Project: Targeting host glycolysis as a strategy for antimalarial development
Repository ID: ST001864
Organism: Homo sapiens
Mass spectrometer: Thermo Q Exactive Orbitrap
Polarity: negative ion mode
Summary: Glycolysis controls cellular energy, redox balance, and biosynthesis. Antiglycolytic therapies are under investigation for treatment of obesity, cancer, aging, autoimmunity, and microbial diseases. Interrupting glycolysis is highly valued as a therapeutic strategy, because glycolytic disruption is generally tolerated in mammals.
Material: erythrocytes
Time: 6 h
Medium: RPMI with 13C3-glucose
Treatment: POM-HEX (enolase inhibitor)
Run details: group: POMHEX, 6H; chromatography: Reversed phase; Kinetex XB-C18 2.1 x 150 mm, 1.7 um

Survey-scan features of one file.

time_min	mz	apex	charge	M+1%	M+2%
2.18	72.991	4.2e5	-	-	-
2.20	85.003	7.2e5	-	-	-
2.20	91.028	8.8e4	-	-	-
2.21	60.016	1.1e6	-	-	-
2.21	61.987	3.8e5	-	-	-
2.22	75.007	7.3e5	-	-	-
2.24	89.023	5.5e5	-	-	-
2.24	246.074	1.8e4	-	-	-
2.29	116.927	1.0e6	-	-	-
2.29	85.003	7.5e5	-	-	-
2.29	121.028	6.7e5	-	-	-
2.29	89.023	6.1e5	-	-	-
2.29	72.991	4.4e5	-	-	-
2.29	91.028	9.3e4	-	-	-
2.29	152.045	5.5e4	-	-	-
2.30	60.015	1.3e6	-	-	-
2.30	86.023	2.8e5	-	-	-
2.30	147.044	3.7e4	-	-	-
2.34	91.028	8.8e4	-	-	-
2.34	60.018	3.9e4	-	-	-
2.36	116.927	9.8e5	-	-	-
2.36	85.003	7.2e5	-	-	-
2.36	60.018	2.1e4	-	-	-
2.38	144.040	8.7e3	-	-	-
2.41	60.015	1.2e6	-	-	-
2.44	68.012	1.2e6	-	-	-
2.44	60.018	2.3e4	-	-	-
2.46	83.023	1.0e6	-	-	-
2.49	164.070	7.8e5	1	10	-
2.49	152.045	5.1e4	-	-	-
2.49	137.045	1.4e4	-	-	-
2.51	214.071	1.0e4	-	-	-
2.52	60.015	1.3e6	-	-	-
2.52	196.060	1.2e4	-	-	-
2.54	116.927	1.0e6	-	-	-
2.54	85.003	7.7e5	-	-	-
2.54	75.007	7.3e5	-	-	-
2.54	89.023	5.3e5	-	-	-
2.54	72.991	4.2e5	-	-	-
2.54	91.028	9.4e4	-	-	-
2.54	136.050	8.6e4	1	8	-
2.56	68.012	1.4e6	-	-	-
2.56	121.028	6.8e5	-	-	-
2.56	86.023	2.9e5	-	-	-
2.58	60.015	1.2e6	-	-	-
2.63	85.003	7.3e5	-	-	-
2.63	170.027	9.5e3	-	-	-
2.67	136.050	8.4e4	-	-	-
2.69	85.003	8.2e5	-	-	-
2.72	60.015	1.3e6	-	-	-
2.73	83.023	1.2e6	-	-	-
2.73	75.007	7.7e5	-	-	-
2.73	121.028	6.9e5	-	-	-
2.73	89.023	5.7e5	-	-	-
2.73	72.991	4.5e5	-	-	-
2.73	91.028	1.0e5	-	-	-
2.73	152.045	6.1e4	-	-	-
2.75	116.927	1.1e6	-	-	-
2.75	137.045	1.1e4	-	-	-
2.75	157.969	1.0e4	-	-	-
2.76	103.029	8.8e3	-	-	-
2.80	85.003	7.2e5	-	-	-
2.80	60.018	2.8e4	-	-	-
2.87	237.972	9.2e3	-	-	-
2.95	91.028	8.7e4	-	-	-
